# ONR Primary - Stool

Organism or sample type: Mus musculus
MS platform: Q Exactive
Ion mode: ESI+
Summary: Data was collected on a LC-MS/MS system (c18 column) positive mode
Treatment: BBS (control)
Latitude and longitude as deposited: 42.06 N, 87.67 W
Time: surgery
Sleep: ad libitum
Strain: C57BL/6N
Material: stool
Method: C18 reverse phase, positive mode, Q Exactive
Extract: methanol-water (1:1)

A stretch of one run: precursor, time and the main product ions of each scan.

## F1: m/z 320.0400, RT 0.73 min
Strong [>20%] | 320.0358 203.0259
Medium [5-20%] | 284.9984 221.0373 193.0415 175.0314 168.0569
Weak [<5%] | 205.0415 204.0587 204.0293 135.0917 124.8930 107.9438 86.0966 84.0812 70.0655 68.9993 64.9508

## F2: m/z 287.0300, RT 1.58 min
Strong [>20%] | 282.0283 264.0180 238.0384
Medium [5-20%] | 236.0233 220.0278 128.0705
Weak [<5%] | 176.1217 70.0655

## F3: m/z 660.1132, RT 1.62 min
Strong [>20%] | 453.0599 282.0281 264.0174
Medium [5-20%] | 454.0624 263.9897
Weak [<5%] | 256.0470 246.0074 224.0225 123.0087 89.9627 74.9121

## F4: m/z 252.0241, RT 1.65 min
Strong [>20%] | 252.0244 233.0924
Medium [5-20%] | 207.0770 151.9283 84.0218
Weak [<5%] | 50.0034

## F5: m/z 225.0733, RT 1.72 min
Strong [>20%] | 225.0723
Medium [5-20%] | 207.0773 202.7606 126.0553 101.0599
Weak [<5%] | 74.9206 57.9557

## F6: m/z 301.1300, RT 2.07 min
Strong [>20%] | 194.2101 193.1890 171.0624 152.0707 130.0865 86.0966 85.9567 84.0810 72.0812 70.0655 51.0661

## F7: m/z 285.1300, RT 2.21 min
Strong [>20%] | 285.1300
Medium [5-20%] | 267.0880 186.0909 157.0604 136.0512 123.0445 110.0715 86.0968 84.0809 72.0812 71.1010 70.0655

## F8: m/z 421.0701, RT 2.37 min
Strong [>20%] | 421.0705 266.0333 248.0229
Medium [5-20%] | 375.2020 249.0264 240.0539 230.0117 222.0437 220.0287
Weak [<5%] | 284.0432 271.0391 267.0380 238.0390 204.0333 202.0176 86.0964 84.0808 70.0654

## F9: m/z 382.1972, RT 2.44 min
Strong [>20%] | 382.1945 336.1916
Medium [5-20%] | 337.1947 318.1813 223.1081 156.0773 110.0714 84.0810 72.0810 70.0655
Weak [<5%] | 321.1814 300.1703 231.1375 180.1022 178.0863 136.0755 86.0969

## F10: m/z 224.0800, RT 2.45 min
Strong [>20%] | 207.0571 179.0621 125.0152
Medium [5-20%] | 224.0835 206.0730 189.0465 163.0308 67.0546
Weak [<5%] | 208.0599 180.0654 165.0095 154.0775 153.0701 151.0308 141.0105 138.9947 126.0186 95.0491

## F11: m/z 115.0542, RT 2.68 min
Strong [>20%] | 115.0542 72.9374 70.0654 56.9653
Medium [5-20%] | 92.9480 91.9483 90.9476 74.9378 73.9378
Weak [<5%] | 108.9583 97.0284 87.0440 79.0545 74.0966 71.0294 69.0704 69.0338 68.0498

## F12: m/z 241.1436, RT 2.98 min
Strong [>20%] | 241.1413 223.1330 205.1224 187.1116 177.1272 169.1010 164.0707 159.1170 145.1009 121.0645 107.0494 95.0855 93.0701 91.0541 84.0810 81.0702 79.0544 67.0546

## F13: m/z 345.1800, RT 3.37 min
Strong [>20%] | 345.1785 327.1674 190.0831
Medium [5-20%] | 328.1588 273.1674 178.0845 121.1006
Weak [<5%] | 327.2047 303.1584 204.0657 202.0844 188.0694 137.0592 133.1013 83.0856 81.0697 70.0654 67.0546

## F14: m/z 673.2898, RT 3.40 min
Strong [>20%] | 344.1729 343.1652
Medium [5-20%] | 673.2891 548.2053 469.2551 361.1157 345.1767 285.1589 204.0632
Weak [<5%] | 641.2590 501.1869 329.1471 271.1452 205.0708 180.1016 164.0704 163.0605 126.0914

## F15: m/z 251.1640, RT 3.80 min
Strong [>20%] | 251.1624 233.1537 215.1434 187.1484 163.1118 159.1168 145.1010 135.1169 133.1015 131.0851 123.1168 121.1011 109.1011 107.0853 95.0855 93.0700 81.0701 67.0545

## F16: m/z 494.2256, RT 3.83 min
Strong [>20%] | 494.2253 202.0837
Medium [5-20%] | 369.1427 325.1509 184.0732 147.0652
Weak [<5%] | 411.4659 313.1519 203.0874 191.0558 190.0467 146.0583 120.0811 118.0860 116.0704 110.0711 83.0855 81.0701

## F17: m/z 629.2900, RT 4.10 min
Strong [>20%] | 378.1745 327.1311 202.0835
Medium [5-20%] | 503.2584 377.1729 328.1360 325.1518 206.0798 205.0717 204.0627 180.1022 132.0418
Weak [<5%] | 379.1784 309.1768 191.0556 146.0583 86.0965 55.0546

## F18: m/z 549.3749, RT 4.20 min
Strong [>20%] | 549.3782
Medium [5-20%] | 229.2142
Weak [<5%] | 462.8127 233.1566 217.9804 200.8521 192.2333 190.8444 164.8679 110.0715 86.0969 67.0547

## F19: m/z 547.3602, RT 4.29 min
Strong [>20%] | 547.3626 299.1743
Weak [<5%] | 529.3545 356.1378

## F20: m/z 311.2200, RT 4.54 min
Strong [>20%] | 311.2198
Medium [5-20%] | 293.2113 133.1012 125.0964 121.1012 111.0804 109.1015 107.0857 95.0854 93.0700 81.0701 67.0545 55.0549
Weak [<5%] | 275.2015 119.0856 105.0700 83.0858 69.0703

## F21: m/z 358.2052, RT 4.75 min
Strong [>20%] | 335.1890 317.1784
Medium [5-20%] | 353.2002 336.1923
Weak [<5%] | 358.2072 318.1839 311.2780 175.1486 161.1327 147.1170 133.1015 119.0858 109.1017 107.0857 95.0858 93.0702 81.0703 56.9655

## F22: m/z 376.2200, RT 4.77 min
Strong [>20%] | 335.1891 317.1780
Medium [5-20%] | 353.2011 336.1924 335.1539 93.0700
Weak [<5%] | 334.1506 332.1364 221.1115 145.1013 133.1017 121.1017 109.1013 107.0857 105.0696 95.0856 81.0700 77.0566

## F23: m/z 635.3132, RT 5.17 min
Strong [>20%] | 367.1537 349.1434 331.1367
Medium [5-20%] | 635.3171 510.2274 456.2152 385.1439 350.1465 343.1405 242.0703 224.0591 180.1020
Weak [<5%] | 593.4293 372.1605 361.1430 254.0704 206.0490 164.0471

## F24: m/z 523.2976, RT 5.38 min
Strong [>20%] | 523.3053
Medium [5-20%] | 333.2048 286.8519 267.2414 195.1003 182.7851 168.1756 119.0857 95.0856 81.0698 73.0985

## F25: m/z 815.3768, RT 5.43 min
Strong [>20%] | 419.1837 355.2222 323.1952 62.9821
Medium [5-20%] | 420.1884 126.9441
Weak [<5%] | 759.0196 621.2348 549.2870 503.9980 427.1550 407.3383 399.2113 356.2266 331.2256 148.9264 125.9359 103.0606

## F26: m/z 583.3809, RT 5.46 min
Strong [>20%] | 583.3831 192.0660 146.0599
Medium [5-20%] | 174.0552
Weak [<5%] | 391.8127 293.1550 147.0640 137.0535

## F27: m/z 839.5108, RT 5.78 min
Strong [>20%] | 429.2099 411.1977
Medium [5-20%] | 447.2164 428.1972 409.1821 81.0418

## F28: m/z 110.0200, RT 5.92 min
Strong [>20%] | 87.0041
Medium [5-20%] | 96.0093 77.9989 67.0546
Weak [<5%] | 97.0096 90.9478 88.0042 86.0066 81.0701 72.9375 55.0547

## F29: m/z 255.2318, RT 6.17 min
Strong [>20%] | 232.9279 227.1792 209.1216 199.1483 195.1367 182.1235 173.1328 158.7999 145.1014 130.0863 109.1015 106.1369 95.0851 84.0809 69.0703 67.0547 63.0818 57.0703

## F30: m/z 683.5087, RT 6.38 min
Strong [>20%] | 683.5063
Medium [5-20%] | 602.1963 338.9364 152.9048 146.0941 101.0837 71.0872

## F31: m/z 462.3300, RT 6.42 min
Strong [>20%] | 462.3301
Medium [5-20%] | 337.2527 126.0218
Weak [<5%] | 373.2817 319.2423 227.1447 209.1333 208.0654 169.1015 168.9928 148.9624

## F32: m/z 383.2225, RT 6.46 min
Strong [>20%] | 383.2224
Medium [5-20%] | 365.2141 329.7978 272.2950 231.2262 121.1012 107.0863
Weak [<5%] | 119.0863 109.1010 81.0087 51.9369

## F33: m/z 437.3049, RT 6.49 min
Strong [>20%] | 437.3022 233.1534 231.1386 199.1480 187.1482 185.1326 175.1488 173.1329 161.1328 159.1169 147.1170 145.1008 119.0857 109.1012 107.0857 95.0855 81.0701
Medium [5-20%] | 133.1015

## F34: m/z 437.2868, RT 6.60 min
Strong [>20%] | 437.2850
Medium [5-20%] | 280.8262 189.0960 188.0435 186.8136 159.1167 109.1016 95.0856 77.9037

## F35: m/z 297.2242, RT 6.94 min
Strong [>20%] | 297.2227 279.2141 250.9400 232.9283 185.1360 167.0889 153.0735 109.1012 107.0855 97.1012 95.0857 87.0264 83.0857 81.0700 69.0702 67.0546
Medium [5-20%] | 121.1010 57.0704

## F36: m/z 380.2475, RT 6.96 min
Strong [>20%] | 357.2316 339.2212 321.2097
Medium [5-20%] | 340.2240 338.1859
Weak [<5%] | 356.1944 339.1819 322.2162 291.9210 277.0180 107.0070

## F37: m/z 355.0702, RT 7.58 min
Strong [>20%] | 355.0692 285.0099 131.0886 95.0160 91.0574 73.0471
Medium [5-20%] | 286.0075 268.9789 117.0731 93.0368 79.0212 77.0056 75.0263 61.0110
Weak [<5%] | 266.1822 171.0122 165.1276

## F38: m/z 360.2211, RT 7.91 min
Strong [>20%] | 337.2048 319.1945
Medium [5-20%] | 341.2122 91.0545
Weak [<5%] | 347.3352 342.2171 114.9229 56.9653

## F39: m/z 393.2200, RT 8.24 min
Strong [>20%] | 347.1880 329.1768 311.1646 309.1504
Medium [5-20%] | 327.1622 307.1349
Weak [<5%] | 346.3677 330.1829 325.1450 312.1662 308.7567 303.0990 287.1296 272.2452 202.9285 61.0403

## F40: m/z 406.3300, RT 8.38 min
Strong [>20%] | 406.3289 360.3239
Medium [5-20%] | 361.3275 215.1812 201.1643
Weak [<5%] | 203.1793 199.1494 187.1486 177.1644 173.1335 163.1483 159.1172 158.9210 147.1168 145.1017 133.1018 95.0860 93.0701

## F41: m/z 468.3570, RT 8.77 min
Strong [>20%] | 468.3568
Medium [5-20%] | 305.2804 186.0647
Weak [<5%] | 338.3517 331.2468 261.0386 232.1578 193.8744 119.9996 114.8655 72.0366

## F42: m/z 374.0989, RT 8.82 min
Strong [>20%] | 357.0685 287.0071 93.0544 91.0574 73.0471
Medium [5-20%] | 358.0685 288.0072 286.0097 285.0095 92.0571
Weak [<5%] | 305.0216 270.9765 196.1615 171.9912 88.0635 75.0440 74.0468 53.9360

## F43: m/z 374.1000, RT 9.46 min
Strong [>20%] | 357.0675 287.0069 91.0574 73.0470
Medium [5-20%] | 358.0692 301.0579 288.0069 286.0091 285.0086 270.9752 93.0542 92.0569
Weak [<5%] | 180.9126 92.0618 75.0441 62.0677

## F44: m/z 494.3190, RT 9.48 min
Strong [>20%] | 421.2287 365.1677 309.1042 253.0423 57.0704
Medium [5-20%] | 120.8540
Weak [<5%] | 436.3197 366.1685 227.0824 189.1211 54.0641

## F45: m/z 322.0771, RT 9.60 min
Strong [>20%] | 299.0612
Medium [5-20%] | 300.0618 283.0301 281.0511
Weak [<5%] | 266.9995 91.0572 73.0472

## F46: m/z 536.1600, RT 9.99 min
Strong [>20%] | 299.0612 167.0554 91.0573
Medium [5-20%] | 415.0364 359.0282 344.9760 300.0612 283.0302 281.0505 239.0948 225.0428 149.0449 73.0471
Weak [<5%] | 503.1062 416.0372 266.9985 223.0639 221.0843

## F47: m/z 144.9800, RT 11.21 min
Strong [>20%] | 121.9661 62.9294
Medium [5-20%] | 103.9555
Weak [<5%] | 144.9823 120.9648

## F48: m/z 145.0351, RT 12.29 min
Strong [>20%] | 122.0192 121.9661 84.9598
Medium [5-20%] | 97.0076 62.9295
Weak [<5%] | 145.0353 126.9556 120.9806 120.9651 120.0237 104.0087 103.9554 102.9703 102.9479 78.9973 60.9869
